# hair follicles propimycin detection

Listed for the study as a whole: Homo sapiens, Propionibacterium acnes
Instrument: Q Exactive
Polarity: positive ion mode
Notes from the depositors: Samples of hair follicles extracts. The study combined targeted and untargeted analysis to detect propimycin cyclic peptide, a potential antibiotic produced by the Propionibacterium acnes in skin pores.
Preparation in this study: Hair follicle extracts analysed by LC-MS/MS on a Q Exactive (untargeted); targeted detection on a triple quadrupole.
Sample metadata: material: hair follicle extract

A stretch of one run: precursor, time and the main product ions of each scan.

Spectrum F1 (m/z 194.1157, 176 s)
x:89.0598 | h:112
x:93.0708 | h:12
x:107.0503 | h:16
x:107.0714 | h:11
x:110.0725 | h:11
x:113.9636 | h:25
x:120.0820 | h:11
x:131.9759 | h:14
x:133.0860 | h:27
x:135.0440 | h:253
x:135.1186 | h:11
x:136.0475 | h:24
x:138.0662 | h:200
x:149.0616 | h:11
x:149.9636 | h:11
x:170.9757 | h:11
x:177.0250 | h:11
x:194.1164 | h:999

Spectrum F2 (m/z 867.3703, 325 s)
x:437.1939 | h:116
x:453.1672 | h:999
x:454.1707 | h:287
x:455.1678 | h:57

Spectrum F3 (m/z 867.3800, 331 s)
x:437.1932 | h:100
x:438.1975 | h:42
x:451.2104 | h:77
x:452.2129 | h:92
x:453.1666 | h:999
x:454.1704 | h:287
x:455.1767 | h:71

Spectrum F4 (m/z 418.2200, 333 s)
x:119.0855 | h:999
x:120.0888 | h:691
x:121.0921 | h:187
x:135.0803 | h:45

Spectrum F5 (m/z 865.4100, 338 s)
x:437.1935 | h:102
x:451.2095 | h:999
x:452.2127 | h:286
x:453.1750 | h:80

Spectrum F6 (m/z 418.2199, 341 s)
x:119.0855 | h:999
x:120.0889 | h:684
x:121.0922 | h:190
x:135.0804 | h:43

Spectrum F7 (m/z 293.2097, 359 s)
x:79.0544 | h:96
x:81.0700 | h:161
x:85.1013 | h:168
x:93.0699 | h:135
x:95.0855 | h:186
x:107.0855 | h:109
x:109.1012 | h:117
x:113.0961 | h:164
x:119.0854 | h:123
x:121.0648 | h:91
x:121.1012 | h:126
x:131.0854 | h:84
x:133.1011 | h:95
x:135.1166 | h:118
x:145.1011 | h:103
x:147.1167 | h:82
x:163.1117 | h:265
x:165.1273 | h:93
x:173.1324 | h:134
x:191.1430 | h:157
x:277.2156 | h:182
x:293.2082 | h:999

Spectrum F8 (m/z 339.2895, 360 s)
x:81.0700 | h:611
x:83.0857 | h:517
x:85.1013 | h:130
x:93.0699 | h:189
x:95.0855 | h:748
x:97.1012 | h:395
x:107.0856 | h:237
x:109.1013 | h:530
x:111.1168 | h:155
x:119.0856 | h:210
x:121.1012 | h:414
x:123.1166 | h:209
x:133.0648 | h:999
x:134.0687 | h:165
x:135.1167 | h:372
x:141.1272 | h:157
x:145.1011 | h:261
x:149.1324 | h:215
x:171.1170 | h:374
x:249.0545 | h:259
x:265.2525 | h:211
x:323.1953 | h:177

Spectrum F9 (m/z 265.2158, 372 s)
x:81.0700 | h:961
x:83.0856 | h:492
x:93.0699 | h:595
x:95.0855 | h:999
x:97.1011 | h:450
x:99.0804 | h:886
x:105.0698 | h:266
x:107.0855 | h:473
x:109.1012 | h:741
x:111.0805 | h:246
x:119.0855 | h:324
x:121.1011 | h:584
x:123.1167 | h:523
x:133.1012 | h:565
x:135.1168 | h:487
x:137.0598 | h:245
x:147.1166 | h:354
x:149.1324 | h:357
x:189.1636 | h:387
x:207.1743 | h:270
x:229.1952 | h:438
x:247.2055 | h:314

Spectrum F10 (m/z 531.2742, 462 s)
x:119.0855 | h:999
x:120.0888 | h:102
x:133.0647 | h:146

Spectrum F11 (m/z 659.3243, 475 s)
x:138.0563 | h:9
x:165.0330 | h:5
x:659.3230 | h:999

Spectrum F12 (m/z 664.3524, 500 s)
x:83.0492 | h:46
x:147.1168 | h:111
x:215.1431 | h:79
x:223.0519 | h:369
x:224.0551 | h:56
x:241.0623 | h:64
x:244.9972 | h:74
x:271.2050 | h:113
x:279.1138 | h:193
x:335.1766 | h:100
x:377.0912 | h:49
x:397.0598 | h:51
x:433.1538 | h:162
x:453.1222 | h:134
x:454.1256 | h:51
x:509.1849 | h:306
x:510.1883 | h:127
x:565.2479 | h:126
x:566.2515 | h:57
x:621.3103 | h:999
x:622.3135 | h:465
x:623.3170 | h:61

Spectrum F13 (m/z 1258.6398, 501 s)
x:147.1166 | h:75
x:159.0802 | h:95
x:215.1429 | h:175
x:223.0517 | h:853
x:224.0550 | h:80
x:241.0620 | h:131
x:243.1740 | h:60
x:271.2049 | h:261
x:279.1136 | h:430
x:280.1169 | h:64
x:297.1239 | h:73
x:335.1763 | h:190
x:397.0596 | h:125
x:433.1533 | h:92
x:453.1221 | h:328
x:454.1253 | h:67
x:509.1846 | h:594
x:510.1880 | h:142
x:565.2471 | h:272
x:566.2507 | h:81
x:621.3098 | h:999
x:622.3129 | h:339

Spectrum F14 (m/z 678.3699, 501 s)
x:147.1186 | h:78
x:159.0805 | h:81
x:190.1254 | h:73
x:215.1429 | h:173
x:223.0520 | h:861
x:241.0622 | h:104
x:271.2053 | h:331
x:279.1140 | h:408
x:297.1246 | h:69
x:335.1766 | h:275
x:397.0593 | h:141
x:433.1549 | h:98
x:453.1233 | h:450
x:504.4039 | h:503
x:505.4051 | h:320
x:506.4078 | h:70
x:509.1852 | h:999
x:565.2477 | h:517
x:581.2424 | h:142
x:621.3107 | h:947
x:622.3154 | h:119
x:637.3081 | h:82

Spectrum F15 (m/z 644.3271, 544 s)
x:147.0205 | h:48
x:147.1168 | h:176
x:159.0805 | h:139
x:193.0412 | h:56
x:197.1324 | h:44
x:213.1638 | h:89
x:215.1432 | h:278
x:216.1467 | h:51
x:223.0520 | h:622
x:224.0553 | h:73
x:243.1743 | h:76
x:271.2053 | h:286
x:272.2086 | h:70
x:279.1140 | h:999
x:280.1173 | h:170
x:335.1768 | h:229
x:336.1801 | h:53
x:344.0447 | h:43
x:644.3264 | h:155

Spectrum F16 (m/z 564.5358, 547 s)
x:81.0710 | h:872
x:83.0867 | h:787
x:85.1024 | h:321
x:93.0711 | h:369
x:95.0868 | h:999
x:97.1025 | h:438
x:107.0870 | h:345
x:109.1027 | h:543
x:111.0820 | h:240
x:121.1029 | h:809
x:123.1187 | h:352
x:135.1188 | h:712
x:149.1349 | h:302
x:219.2148 | h:237
x:237.2258 | h:232
x:282.2786 | h:528
x:293.2834 | h:663
x:296.3004 | h:309
x:308.3002 | h:220
x:310.3160 | h:453
x:311.3005 | h:287
x:447.3464 | h:218

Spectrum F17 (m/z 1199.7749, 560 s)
x:203.1430 | h:72
x:219.1744 | h:986
x:220.1776 | h:150
x:591.4998 | h:75
x:592.5035 | h:59
x:629.5123 | h:83
x:630.5135 | h:132
x:631.5057 | h:77
x:921.5890 | h:101
x:922.5961 | h:45
x:1199.7732 | h:999

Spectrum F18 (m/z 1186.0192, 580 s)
x:591.4968 | h:445
x:592.5007 | h:180
x:617.5115 | h:999
x:618.5149 | h:406
